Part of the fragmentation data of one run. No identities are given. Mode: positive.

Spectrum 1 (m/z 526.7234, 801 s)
# MZ  Abund
90.975  117
180.122  113
188.903  168
190.903  1000
191.901  168
208.894  121
208.912  141
226.944  164
231.933  105
273.894  117
301.865  109
358.809  129
359.057  117
523.595  266

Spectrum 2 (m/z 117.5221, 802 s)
# MZ  Abund
76.933  1000
94.945  978
104.938  378

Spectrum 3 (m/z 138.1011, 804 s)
# MZ  Abund
80.948  235
96.075  114
116.970  76
120.034  121
138.101  1000

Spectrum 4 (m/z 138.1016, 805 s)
# MZ  Abund
80.946  58
94.065  76
111.088  91
115.962  52
116.970  64
138.099  1000

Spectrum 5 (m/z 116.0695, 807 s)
# MZ  Abund
74.938  151
92.947  174
94.940  73
102.945  49
116.069  1000

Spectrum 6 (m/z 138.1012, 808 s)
# MZ  Abund
80.950  126
109.016  101
121.075  58
126.964  72
138.099  1000

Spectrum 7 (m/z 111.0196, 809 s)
# MZ  Abund
88.003  233
89.002  54
97.008  1000
98.007  167
100.009  54
106.014  352
109.020  187
111.022  57

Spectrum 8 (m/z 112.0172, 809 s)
# MZ  Abund
88.005  196
91.009  79
97.009  980
98.008  475
99.005  153
100.010  116
101.012  72
106.013  1000
108.009  82
109.018  136
110.016  69
112.015  69

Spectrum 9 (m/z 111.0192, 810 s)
# MZ  Abund
79.000  60
88.003  295
89.000  128
97.009  741
97.049  49
98.005  186
100.011  69
101.012  72
104.948  40
105.992  78
106.014  1000
107.009  125
109.018  188
111.020  154

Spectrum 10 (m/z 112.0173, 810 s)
# MZ  Abund
78.998  113
79.995  95
85.038  106
88.004  497
89.001  104
97.009  1000
98.006  492
99.933  65
100.014  59
100.101  74
106.014  715
107.012  269
109.017  312
110.014  129

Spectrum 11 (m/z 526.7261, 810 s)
# MZ  Abund
123.081  81
185.943  75
188.913  69
190.900  1000
191.905  109
198.862  115
208.907  173
221.116  95
226.951  115
258.827  95
332.847  98
343.771  78
364.814  89
430.732  69

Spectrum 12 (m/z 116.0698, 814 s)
# MZ  Abund
74.938  65
76.930  46
110.957  72
112.942  42
116.068  1000

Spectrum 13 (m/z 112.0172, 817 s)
# MZ  Abund
78.996  59
79.027  61
79.996  59
83.996  114
88.005  224
89.008  78
97.008  1000
98.006  484
100.015  148
101.950  63
106.014  721
107.012  319
109.018  216
110.015  262

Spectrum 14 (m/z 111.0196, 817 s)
# MZ  Abund
79.995  107
88.004  293
88.985  76
97.008  1000
97.103  93
98.007  321
100.015  200
101.009  148
105.995  83
106.015  503
109.017  576
109.077  76

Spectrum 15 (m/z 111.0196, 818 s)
# MZ  Abund
87.984  103
88.001  341
94.063  85
97.009  976
98.006  259
100.013  96
106.015  1000
109.020  273
111.017  291

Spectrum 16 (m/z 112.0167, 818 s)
# MZ  Abund
84.996  67
88.003  237
88.016  96
88.999  83
97.009  1000
98.005  353
99.007  65
100.013  76
101.006  65
105.069  62
106.013  449
107.010  183
109.017  333
110.013  114

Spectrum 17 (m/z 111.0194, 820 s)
# MZ  Abund
79.000  65
83.996  92
88.004  382
89.000  118
93.050  104
97.009  746
100.015  74
101.003  92
106.014  1000
108.982  65
109.018  198
111.020  423

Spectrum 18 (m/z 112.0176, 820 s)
# MZ  Abund
78.996  43
88.003  425
89.004  61
97.009  1000
98.006  216
99.008  49
100.013  138
106.013  640
107.011  227
109.018  229
110.014  135
112.017  54

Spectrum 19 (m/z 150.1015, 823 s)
# MZ  Abund
80.945  195
82.944  183
108.047  95
116.968  91
132.080  66
132.099  133
150.105  1000

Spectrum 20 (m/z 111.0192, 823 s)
# MZ  Abund
88.004  231
88.995  104
97.009  1000
98.006  293
106.014  545
107.010  92
109.019  314
111.020  86

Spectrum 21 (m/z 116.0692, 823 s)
# MZ  Abund
75.063  130
94.940  56
116.069  1000

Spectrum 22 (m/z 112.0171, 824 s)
# MZ  Abund
78.985  58
86.057  54
88.002  262
89.002  155
97.009  1000
98.009  283
100.011  173
101.010  49
106.013  429
107.012  126
109.002  64
109.019  155

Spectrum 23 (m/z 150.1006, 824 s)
# MZ  Abund
80.948  212
82.944  135
91.052  86
108.054  108
109.071  113
110.069  126
122.961  54
123.091  90
133.079  194
148.087  122
150.100  1000

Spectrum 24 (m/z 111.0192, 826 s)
# MZ  Abund
78.999  113
88.006  477
92.049  105
93.002  117
96.987  180
97.009  1000
97.081  100
98.007  615
100.014  201
101.010  121
106.016  949
107.009  113
109.014  105
111.020  142

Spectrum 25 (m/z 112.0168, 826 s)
# MZ  Abund
79.000  74
88.003  381
89.002  74
90.002  82
92.056  74
97.010  889
97.950  62
98.006  398
100.012  213
106.014  1000
107.012  398
107.075  45
109.016  322
110.017  144

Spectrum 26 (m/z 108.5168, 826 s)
# MZ  Abund
88.002  1000
97.007  875
106.015  1000

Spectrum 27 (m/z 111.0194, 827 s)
# MZ  Abund
82.068  46
88.002  77
88.987  73
89.002  97
96.970  58
97.009  1000
98.007  135
100.010  100
106.015  345
107.015  49
109.016  51
111.019  119

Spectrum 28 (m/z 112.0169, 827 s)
# MZ  Abund
78.999  140
88.003  326
97.009  1000
98.008  210
100.008  99
101.872  85
106.014  857
107.007  128
109.012  85
110.009  85

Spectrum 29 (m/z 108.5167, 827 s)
# MZ  Abund
99.511  1000
108.518  943

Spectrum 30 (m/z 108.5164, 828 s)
# MZ  Abund
99.506  1000

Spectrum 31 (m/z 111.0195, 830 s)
# MZ  Abund
79.001  121
85.041  75
88.003  647
89.000  439
97.008  1000
99.965  125
100.013  96
106.013  857
107.023  168
109.015  96
109.059  75
111.020  93

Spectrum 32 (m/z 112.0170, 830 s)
# MZ  Abund
78.997  97
79.997  80
85.040  97
88.005  82
89.003  534
97.009  1000
98.006  429
98.942  85
100.013  80
106.013  824
108.021  94
109.017  131
110.016  213
112.017  213

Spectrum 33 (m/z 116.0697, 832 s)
# MZ  Abund
115.086  180
115.963  365
116.048  76
116.069  1000
116.105  134
116.139  63

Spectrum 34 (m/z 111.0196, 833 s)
# MZ  Abund
83.058  62
88.003  466
93.001  80
94.069  102
97.008  1000
98.007  346
100.018  139
106.014  830
107.010  93
109.017  278
111.019  62

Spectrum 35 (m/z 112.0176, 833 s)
# MZ  Abund
79.000  72
83.997  64
88.003  599
88.068  87
97.009  1000
98.004  240
106.014  604
107.012  208
108.013  74
109.017  418
110.016  89

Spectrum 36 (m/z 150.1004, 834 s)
# MZ  Abund
80.950  180
94.057  84
107.964  119
117.956  61
134.072  73
150.103  1000

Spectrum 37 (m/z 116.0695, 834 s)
# MZ  Abund
92.949  182
116.069  1000

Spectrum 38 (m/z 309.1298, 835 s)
# MZ  Abund
80.945  123
82.944  88
140.897  84
189.064  79
226.153  93
247.959  70
262.867  75
265.982  97
290.154  48
306.895  93
307.223  75
309.131  1000

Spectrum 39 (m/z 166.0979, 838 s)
# MZ  Abund
80.948  72
120.983  127
123.051  86
124.086  937
125.081  122
126.061  118
126.096  81
137.105  149
138.101  113
139.966  100
147.949  118
148.083  199
149.087  100
166.101  1000

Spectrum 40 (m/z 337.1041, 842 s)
# MZ  Abund
82.938  128
134.995  77
158.962  77
177.085  101
190.910  94
202.949  77
252.872  81
292.722  77
293.079  77
317.210  88
322.884  118
335.101  94
335.194  84
337.103  1000

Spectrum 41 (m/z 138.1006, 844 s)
# MZ  Abund
80.048  100
80.950  96
97.077  89
98.064  93
111.091  125
116.973  68
119.030  64
120.043  79
120.076  82
122.070  89
123.080  64
138.101  1000

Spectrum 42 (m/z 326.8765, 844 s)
# MZ  Abund
90.976  1000
158.962  904
190.907  138
193.858  123
225.097  115
233.900  119
240.869  142
245.881  115
253.083  107
261.891  123
263.890  215
271.100  123
279.904  372
325.213  130

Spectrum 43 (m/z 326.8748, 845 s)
# MZ  Abund
80.949  107
90.975  1000
107.967  114
158.960  896
190.904  284
240.972  83
253.083  90
259.057  83
261.893  370
263.888  128
280.903  90
281.135  97
281.904  107
284.906  131

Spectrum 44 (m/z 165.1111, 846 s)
# MZ  Abund
121.069  79
123.090  50
124.062  89
124.085  580
125.066  73
137.096  146
147.095  162
148.083  404
165.113  1000

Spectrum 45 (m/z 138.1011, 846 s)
# MZ  Abund
80.946  123
95.062  114
97.079  167
116.967  110
120.058  110
138.100  1000

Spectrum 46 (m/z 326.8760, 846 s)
# MZ  Abund
90.976  793
137.057  79
158.964  1000
190.901  118
190.966  75
232.890  92
233.899  92
251.907  134
261.894  334
268.159  144
279.903  164
285.892  105
288.904  79
325.102  98

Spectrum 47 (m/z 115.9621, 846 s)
# MZ  Abund
74.935  597
93.923  458
115.963  1000

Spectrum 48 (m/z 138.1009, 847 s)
# MZ  Abund
80.947  131
97.076  137
99.079  87
116.974  175
120.079  137
120.953  109
138.100  1000

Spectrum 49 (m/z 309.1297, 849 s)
# MZ  Abund
80.947  371
82.947  169
132.988  108
137.133  117
166.112  136
184.887  211
240.968  122
242.836  122
256.002  122
286.887  117
288.009  169
307.159  131
307.181  197
309.126  1000

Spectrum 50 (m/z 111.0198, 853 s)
# MZ  Abund
88.004  155
93.041  139
97.008  1000
98.008  98
106.015  994
107.012  299

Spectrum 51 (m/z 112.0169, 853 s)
# MZ  Abund
75.945  79
88.004  225
89.000  85
97.009  1000
98.008  93
99.006  65
99.100  107
101.011  90
102.912  87
106.016  811
107.001  101
110.016  237
112.014  113

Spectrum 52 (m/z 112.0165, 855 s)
# MZ  Abund
88.003  299
88.057  79
89.000  144
97.010  612
98.005  395
106.015  1000
107.014  210
108.874  62
109.018  234

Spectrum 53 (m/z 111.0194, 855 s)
# MZ  Abund
79.002  255
88.003  245
97.009  1000
100.011  301
106.016  364
107.012  357

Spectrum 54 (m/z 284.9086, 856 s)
# MZ  Abund
80.947  1000
90.976  295
143.998  116
158.963  216
216.116  112
233.899  100
243.880  104
244.145  116
246.911  108
261.895  311
263.888  100
279.909  108
283.142  116
283.277  108

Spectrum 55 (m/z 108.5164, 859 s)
# MZ  Abund
98.510  1000

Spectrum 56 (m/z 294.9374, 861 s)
# MZ  Abund
90.975  1000
125.092  130
156.984  97
158.962  717
164.100  81
185.962  105
226.951  328
228.899  85
247.963  85
254.245  97
254.973  81
256.111  89
280.164  85
288.012  101

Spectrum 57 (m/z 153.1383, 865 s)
# MZ  Abund
84.041  96
91.092  92
97.006  60
97.062  108
110.074  132
126.074  52
153.136  1000

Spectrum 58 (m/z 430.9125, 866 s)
# MZ  Abund
80.948  219
90.976  595
132.989  210
158.963  1000
179.077  176
198.874  122
223.883  161
226.906  117
226.949  810
261.004  117
294.935  332
296.839  166
362.931  219
428.974  166

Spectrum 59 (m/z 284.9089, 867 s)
# MZ  Abund
80.947  1000
90.962  139
90.976  188
166.166  72
174.056  81
218.919  126
227.876  85
241.270  193
242.943  94
261.881  135
271.144  81
279.905  130
283.124  90
283.156  193

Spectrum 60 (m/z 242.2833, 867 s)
# MZ  Abund
106.947  57
107.045  114
107.963  92
152.078  105
158.965  254
175.959  197
181.135  136
184.883  92
197.990  96
199.218  92
226.140  105
242.280  1000

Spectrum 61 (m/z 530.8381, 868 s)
# MZ  Abund
82.942  115
90.976  387
122.986  103
158.963  556
224.085  103
226.950  1000
247.827  100
284.827  146
296.885  130
336.803  119
362.937  218
392.724  111
506.244  134
529.015  96

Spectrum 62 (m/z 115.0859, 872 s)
# MZ  Abund
74.936  57
110.959  88
115.084  1000

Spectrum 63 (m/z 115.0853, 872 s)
# MZ  Abund
84.057  115
92.945  157
100.005  134
112.013  65
115.085  1000

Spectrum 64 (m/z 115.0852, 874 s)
# MZ  Abund
74.936  70
115.086  1000

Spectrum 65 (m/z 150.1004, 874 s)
# MZ  Abund
80.947  81
82.945  138
83.057  135
101.024  48
110.084  90
112.101  59
123.087  96
125.972  53
133.045  87
133.073  48
134.072  70
150.101  1000

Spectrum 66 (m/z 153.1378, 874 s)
# MZ  Abund
94.026  43
95.070  62
109.076  94
117.057  25
123.066  35
123.082  57
125.103  76
126.092  43
134.068  64
135.058  82
136.086  74
138.098  31
153.137  1000

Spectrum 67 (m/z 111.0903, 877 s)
# MZ  Abund
88.004  72
89.002  15
93.044  20
97.008  143
98.009  28
100.011  101
101.013  21
106.013  47
107.010  55
109.014  31
111.090  1000

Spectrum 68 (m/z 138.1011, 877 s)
# MZ  Abund
97.075  56
99.076  26
116.967  33
120.062  27
121.075  36
121.086  34
122.072  39
138.101  1000

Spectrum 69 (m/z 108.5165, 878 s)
# MZ  Abund
97.009  1000
98.009  639
106.014  916

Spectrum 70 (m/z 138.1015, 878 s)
# MZ  Abund
96.079  83
98.055  62
108.063  56
115.962  71
116.971  147
118.036  112
122.059  83
138.101  1000

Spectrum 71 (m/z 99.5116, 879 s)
# MZ  Abund
78.997  48
88.004  303
96.966  41
97.009  1000
98.008  97

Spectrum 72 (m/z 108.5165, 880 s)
# MZ  Abund
80.937  49
85.943  48
87.003  398
88.004  52
96.007  200
97.009  153
98.013  1000
104.037  48
106.012  98

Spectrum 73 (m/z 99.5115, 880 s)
# MZ  Abund
87.004  94
88.004  352
96.007  81
97.009  1000
98.006  169

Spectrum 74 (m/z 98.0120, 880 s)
# MZ  Abund
77.999  242
78.996  225
87.000  262
88.002  1000
89.000  131
95.029  123
96.008  914
96.095  49
96.118  53
96.130  57

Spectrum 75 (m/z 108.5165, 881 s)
# MZ  Abund
77.999  92
86.007  240
87.003  711
88.002  129
94.997  46
95.011  121
95.029  53
96.010  1000
97.010  90
98.011  413
100.025  60
104.037  50
105.013  96
107.016  77

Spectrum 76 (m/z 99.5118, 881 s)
# MZ  Abund
78.000  71
78.999  70
87.004  139
88.003  267
90.949  62
92.924  43
96.009  202
97.008  1000
98.007  86

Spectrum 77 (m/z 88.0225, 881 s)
# MZ  Abund
79.505  620
83.306  220
85.504  580
86.006  520
86.505  1000

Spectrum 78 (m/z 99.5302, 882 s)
# MZ  Abund
74.936  81
79.001  150
87.004  760
88.004  527
88.024  175
90.948  79
96.009  784
97.009  1000
98.007  95

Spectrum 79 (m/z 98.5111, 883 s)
# MZ  Abund
86.005  155
87.003  787
88.004  176
90.948  93
95.008  99
96.008  1000
97.010  177

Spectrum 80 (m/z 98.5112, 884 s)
# MZ  Abund
77.998  150
86.007  85
87.004  839
88.022  71
90.949  48
95.011  43
96.009  1000

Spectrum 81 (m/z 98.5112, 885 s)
# MZ  Abund
77.998  121
86.008  97
87.004  927
88.006  43
88.023  53
90.946  67
96.008  1000

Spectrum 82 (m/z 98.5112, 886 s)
# MZ  Abund
77.998  59
86.005  58
87.003  876
90.946  73
95.011  78
96.009  1000

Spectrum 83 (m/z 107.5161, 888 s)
# MZ  Abund
76.996  134
86.007  1000
87.001  89
94.012  113
95.012  417
96.004  154
97.006  105
97.956  73
98.009  113

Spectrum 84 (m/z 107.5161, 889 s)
# MZ  Abund
77.996  317
86.006  1000
87.003  671
92.024  415
95.010  537
96.008  939
98.014  342
99.013  329
101.022  305
105.943  195
106.015  354

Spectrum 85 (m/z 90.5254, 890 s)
# MZ  Abund
79.016  43
87.003  1000
88.023  204

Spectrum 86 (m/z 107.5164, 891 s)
# MZ  Abund
86.006  685
87.002  272
95.011  1000
95.032  304

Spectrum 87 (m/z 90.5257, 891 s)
# MZ  Abund
77.998  77
87.003  1000
88.023  239

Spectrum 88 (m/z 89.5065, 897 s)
# MZ  Abund
77.999  113
86.006  75
87.004  1000

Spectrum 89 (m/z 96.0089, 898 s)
# MZ  Abund
77.995  48
83.035  61
87.004  1000
90.947  44
93.956  48
96.009  588

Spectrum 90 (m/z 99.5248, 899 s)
# MZ  Abund
78.000  45
79.017  48
87.004  1000
90.947  67
95.010  57
96.009  533
97.009  88

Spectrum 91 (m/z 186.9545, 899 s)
# MZ  Abund
90.945  140
114.972  259
117.979  192
118.941  403
119.949  227
119.974  154
128.950  405
135.945  160
136.955  138
145.929  332
146.957  140
159.966  253
163.941  603
181.951  1000

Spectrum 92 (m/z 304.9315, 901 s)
# MZ  Abund
133.100  101
134.919  97
189.897  113
227.887  148
235.868  97
238.928  121
245.894  261
245.917  163
263.900  1000
264.903  125
280.873  101
281.870  140
281.897  136
288.878  105

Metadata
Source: Citrus sinensis
Acquired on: maXis 4G
Preparation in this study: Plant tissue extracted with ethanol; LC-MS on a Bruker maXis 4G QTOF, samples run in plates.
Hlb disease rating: 3
Genotype: rootstock: Cleopatra Mandarin
Material: Budwood
Strain: Temple
Study: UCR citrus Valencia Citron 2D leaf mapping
